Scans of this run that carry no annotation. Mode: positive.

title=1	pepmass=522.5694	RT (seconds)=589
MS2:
503.286 | 100
479.322 | 72
519.311 | 68
252.278 | 60
310.319 | 55
431.384 | 55
84.042 | 53
302.304 | 53
256.075 | 51
256.270 | 47
346.973 | 47
520.444 | 47
210.224 | 45
478.544 | 45
270.277 | 43
507.414 | 43
520.417 | 43
282.262 | 41
211.106 | 40
296.294 | 40
502.909 | 40
520.499 | 40
520.741 | 40
284.307 | 38
292.109 | 38
480.324 | 38
224.167 | 34
266.283 | 34
520.595 | 34
505.408 | 32
END

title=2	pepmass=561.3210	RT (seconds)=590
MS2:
561.328 | 100
559.382 | 98
124.086 | 25
125.091 | 12
310.308 | 11
515.308 | 11
559.548 | 10
546.523 | 10
282.279 | 9
540.553 | 6
261.228 | 6
183.054 | 6
264.266 | 6
516.325 | 6
121.099 | 5
279.224 | 5
325.281 | 5
423.273 | 5
457.281 | 5
123.119 | 5
109.099 | 5
340.396 | 5
145.097 | 4
262.217 | 4
333.096 | 4
347.239 | 4
543.540 | 4
124.047 | 4
478.516 | 4
138.131 | 4
417.244 | 4
559.308 | 3
END

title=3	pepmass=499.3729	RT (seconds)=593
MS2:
499.369 | 100
133.025 | 25
497.242 | 12
457.338 | 10
458.340 | 10
457.281 | 9
416.970 | 9
469.373 | 9
496.569 | 8
497.510 | 8
280.262 | 7
496.477 | 7
496.385 | 7
413.379 | 6
388.396 | 6
134.013 | 6
497.444 | 5
173.015 | 5
477.129 | 5
475.387 | 5
496.295 | 4
304.247 | 4
494.089 | 4
END

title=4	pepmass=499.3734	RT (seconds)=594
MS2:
499.372 | 100
133.021 | 30
457.329 | 11
149.056 | 10
217.106 | 8
98.984 | 7
116.989 | 6
354.814 | 6
412.334 | 6
165.038 | 5
497.226 | 5
358.003 | 5
496.400 | 5
264.262 | 5
297.160 | 5
482.369 | 5
459.364 | 4
497.314 | 4
135.086 | 4
496.365 | 4
351.140 | 4
464.319 | 4
END

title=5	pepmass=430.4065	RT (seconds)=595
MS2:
430.402 | 100
428.325 | 26
397.381 | 20
165.088 | 17
164.148 | 12
165.054 | 9
186.108 | 9
205.119 | 9
201.167 | 8
189.162 | 7
122.102 | 7
125.137 | 7
206.126 | 7
320.996 | 6
203.101 | 6
415.869 | 6
357.342 | 6
219.136 | 5
411.150 | 5
161.054 | 5
207.087 | 5
319.297 | 5
194.153 | 5
135.111 | 4
427.363 | 4
427.406 | 4
149.098 | 4
END

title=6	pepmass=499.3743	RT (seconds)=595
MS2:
499.374 | 100
133.023 | 30
457.340 | 13
457.267 | 12
377.237 | 11
87.047 | 10
357.286 | 9
411.298 | 8
437.367 | 8
455.354 | 7
104.992 | 7
103.077 | 6
119.007 | 6
181.198 | 5
497.505 | 5
134.032 | 5
497.240 | 5
199.164 | 5
497.447 | 5
311.298 | 4
203.123 | 4
END

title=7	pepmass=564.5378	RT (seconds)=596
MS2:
264.268 | 100
546.520 | 48
561.322 | 42
547.529 | 29
265.270 | 29
282.278 | 18
562.322 | 17
561.393 | 13
499.379 | 9
516.319 | 8
548.536 | 8
528.518 | 7
562.362 | 6
515.316 | 5
256.989 | 5
79.055 | 4
265.243 | 4
528.326 | 4
137.071 | 4
123.120 | 4
171.138 | 4
474.771 | 4
529.536 | 4
529.500 | 3
547.463 | 3
341.208 | 3
359.778 | 3
562.507 | 3
526.847 | 3
END

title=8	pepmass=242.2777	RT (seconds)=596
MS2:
85.100 | 100
199.884 | 38
109.106 | 21
END

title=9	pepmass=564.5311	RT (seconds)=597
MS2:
264.269 | 100
561.326 | 81
546.520 | 61
562.327 | 52
528.528 | 27
515.313 | 24
265.270 | 24
547.518 | 21
310.307 | 20
561.397 | 19
283.265 | 18
282.283 | 11
211.206 | 11
561.260 | 11
562.605 | 11
457.286 | 10
500.374 | 10
311.317 | 10
133.025 | 10
263.264 | 9
262.249 | 9
499.378 | 9
283.293 | 8
458.278 | 8
562.535 | 8
553.931 | 7
299.292 | 7
516.523 | 7
163.150 | 7
177.112 | 6
547.422 | 6
197.191 | 6
121.100 | 6
157.119 | 6
245.223 | 5
297.107 | 5
END

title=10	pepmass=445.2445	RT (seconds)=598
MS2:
445.240 | 100
443.327 | 24
427.356 | 20
207.037 | 15
176.135 | 8
342.204 | 8
399.221 | 8
141.163 | 7
429.074 | 7
402.891 | 6
330.131 | 6
132.985 | 6
443.256 | 6
218.996 | 5
427.280 | 5
END

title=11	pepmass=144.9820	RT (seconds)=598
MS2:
121.966 | 100
131.962 | 37
144.982 | 20
98.109 | 5
END

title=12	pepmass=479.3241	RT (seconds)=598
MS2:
479.327 | 100
267.172 | 27
311.134 | 22
98.986 | 20
477.353 | 10
100.984 | 7
421.174 | 6
176.060 | 6
352.717 | 6
127.111 | 6
441.338 | 6
476.384 | 5
312.135 | 4
435.467 | 4
436.366 | 4
228.232 | 3
END

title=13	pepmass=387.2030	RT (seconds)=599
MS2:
387.199 | 100
385.256 | 70
385.295 | 17
341.197 | 11
385.210 | 11
179.113 | 9
339.372 | 8
318.235 | 7
147.058 | 7
125.019 | 7
341.156 | 7
301.172 | 6
343.199 | 6
190.128 | 5
342.198 | 5
283.152 | 4
END

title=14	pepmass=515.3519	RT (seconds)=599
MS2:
515.356 | 100
512.515 | 15
283.269 | 13
513.332 | 12
381.002 | 9
513.240 | 6
197.011 | 6
256.262 | 6
512.656 | 6
513.384 | 6
513.443 | 6
160.005 | 5
317.204 | 5
453.359 | 5
284.259 | 5
311.291 | 5
382.196 | 5
478.975 | 4
107.083 | 4
454.174 | 4
502.445 | 4
288.741 | 4
353.215 | 4
469.317 | 4
299.165 | 4
510.065 | 4
176.959 | 3
END

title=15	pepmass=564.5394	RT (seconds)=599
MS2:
264.271 | 100
546.529 | 96
561.321 | 88
562.323 | 40
282.281 | 35
547.526 | 30
310.313 | 23
562.366 | 13
265.268 | 11
515.320 | 11
548.521 | 11
528.519 | 9
327.343 | 9
187.151 | 9
266.270 | 8
479.326 | 8
283.280 | 8
305.156 | 7
309.324 | 7
264.242 | 7
504.251 | 7
180.105 | 6
105.073 | 5
267.149 | 5
499.307 | 5
289.224 | 5
492.315 | 5
123.115 | 5
151.146 | 5
252.231 | 5
262.255 | 5
473.348 | 5
132.102 | 5
328.319 | 5
527.402 | 5
238.185 | 4
END

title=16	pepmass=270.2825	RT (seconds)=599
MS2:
247.950 | 100
99.112 | 71
189.107 | 71
244.140 | 62
END

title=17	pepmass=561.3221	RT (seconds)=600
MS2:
561.328 | 100
559.383 | 78
546.527 | 29
264.267 | 28
559.512 | 15
515.325 | 10
457.279 | 9
282.277 | 8
124.085 | 7
309.330 | 5
310.305 | 5
308.304 | 4
314.658 | 4
412.067 | 4
117.088 | 4
262.251 | 3
265.268 | 3
457.212 | 3
558.536 | 3
255.153 | 3
367.322 | 3
283.259 | 3
476.988 | 3
547.277 | 3
470.323 | 3
411.279 | 2
END

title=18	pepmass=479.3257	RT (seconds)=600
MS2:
479.326 | 100
98.984 | 32
436.371 | 10
156.171 | 6
311.129 | 6
80.948 | 6
82.944 | 5
437.021 | 5
194.120 | 5
124.939 | 5
438.861 | 5
436.978 | 4
320.117 | 4
443.354 | 4
477.309 | 4
299.176 | 3
267.162 | 3
365.116 | 3
435.346 | 3
365.179 | 3
433.230 | 3
465.380 | 3
END

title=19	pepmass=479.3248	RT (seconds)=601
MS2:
479.323 | 100
98.983 | 22
311.132 | 8
149.133 | 8
85.029 | 8
268.177 | 7
477.313 | 7
329.324 | 6
472.974 | 6
476.312 | 5
345.237 | 5
417.221 | 5
477.404 | 4
341.200 | 4
435.390 | 4
124.919 | 4
205.111 | 4
151.122 | 4
208.064 | 4
230.132 | 4
270.314 | 3
412.199 | 3
420.250 | 3
476.437 | 3
END

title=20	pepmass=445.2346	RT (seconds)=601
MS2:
443.330 | 100
427.368 | 21
442.321 | 19
400.233 | 15
203.180 | 14
341.189 | 14
161.131 | 13
139.081 | 12
275.037 | 12
442.222 | 11
399.220 | 10
443.384 | 10
219.138 | 10
END

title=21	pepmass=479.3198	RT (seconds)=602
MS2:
479.322 | 100
98.985 | 10
283.182 | 7
311.132 | 5
124.938 | 4
477.352 | 3
333.153 | 3
477.091 | 3
375.420 | 3
465.386 | 3
123.077 | 2
267.181 | 2
313.142 | 2
240.232 | 2
299.182 | 2
429.452 | 2
476.490 | 2
477.277 | 2
END

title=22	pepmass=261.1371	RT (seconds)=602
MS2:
245.081 | 100
163.069 | 82
END

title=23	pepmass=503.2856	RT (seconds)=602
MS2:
503.282 | 100
501.353 | 10
501.283 | 7
501.415 | 7
433.255 | 5
242.290 | 5
307.187 | 5
350.040 | 5
460.160 | 5
500.434 | 5
485.449 | 4
500.274 | 4
500.368 | 4
END

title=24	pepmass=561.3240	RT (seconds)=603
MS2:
561.322 | 100
559.384 | 86
559.522 | 13
515.330 | 12
546.523 | 10
124.091 | 9
264.268 | 9
558.393 | 7
559.299 | 7
255.229 | 6
282.280 | 5
528.510 | 5
559.270 | 5
310.310 | 5
175.132 | 4
474.265 | 4
175.191 | 4
386.225 | 4
512.389 | 4
514.367 | 3
310.267 | 3
193.801 | 3
541.498 | 3
427.270 | 3
457.283 | 3
171.006 | 3
231.207 | 3
522.948 | 3
END

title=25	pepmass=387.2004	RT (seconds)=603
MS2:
387.199 | 100
385.250 | 22
282.326 | 8
283.145 | 6
312.200 | 6
343.175 | 6
133.087 | 5
240.111 | 5
341.190 | 4
303.143 | 4
END

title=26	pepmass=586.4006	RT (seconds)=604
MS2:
586.405 | 100
584.563 | 19
311.296 | 18
583.365 | 18
582.875 | 14
543.347 | 10
577.022 | 10
544.815 | 10
99.079 | 10
565.988 | 9
583.302 | 9
115.078 | 9
584.403 | 9
157.101 | 9
530.856 | 8
350.204 | 8
175.127 | 8
186.126 | 8
137.096 | 7
283.262 | 7
306.972 | 7
538.483 | 7
89.059 | 6
583.482 | 6
583.879 | 6
109.099 | 6
584.371 | 6
361.236 | 5
574.154 | 5
81.032 | 5
313.180 | 5
436.401 | 5
584.212 | 5
273.205 | 5
563.579 | 5
387.309 | 5
END

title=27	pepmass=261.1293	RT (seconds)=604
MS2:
261.132 | 100
90.977 | 11
203.072 | 5
244.225 | 5
END

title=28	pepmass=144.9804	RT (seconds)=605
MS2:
121.966 | 100
131.961 | 34
144.983 | 29
90.091 | 6
121.994 | 6
END

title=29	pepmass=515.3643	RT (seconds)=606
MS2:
513.388 | 100
147.041 | 42
513.342 | 24
87.037 | 23
423.240 | 21
89.058 | 17
432.358 | 14
228.236 | 13
513.483 | 12
468.353 | 12
479.330 | 12
512.412 | 11
101.072 | 11
469.309 | 10
512.506 | 10
327.201 | 10
412.321 | 10
512.379 | 9
496.327 | 9
END

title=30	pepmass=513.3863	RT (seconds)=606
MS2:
513.393 | 100
147.038 | 50
469.310 | 14
83.085 | 10
301.053 | 9
157.121 | 8
508.000 | 8
506.293 | 7
363.204 | 6
177.109 | 6
376.988 | 6
465.391 | 6
487.580 | 6
510.393 | 6
175.132 | 5
510.321 | 5
511.424 | 5
470.314 | 5
511.258 | 5
427.263 | 4
END

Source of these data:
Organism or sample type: Homo sapiens
MS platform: maXis impact HD
Preparation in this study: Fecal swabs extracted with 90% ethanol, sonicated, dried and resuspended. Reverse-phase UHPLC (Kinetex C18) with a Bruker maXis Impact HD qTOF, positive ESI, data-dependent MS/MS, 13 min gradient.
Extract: 90% ethanol-water
Material: stool (fecal swab)
Method: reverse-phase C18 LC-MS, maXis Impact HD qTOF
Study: American Gut Phase 1 - Metabolomics
Accession: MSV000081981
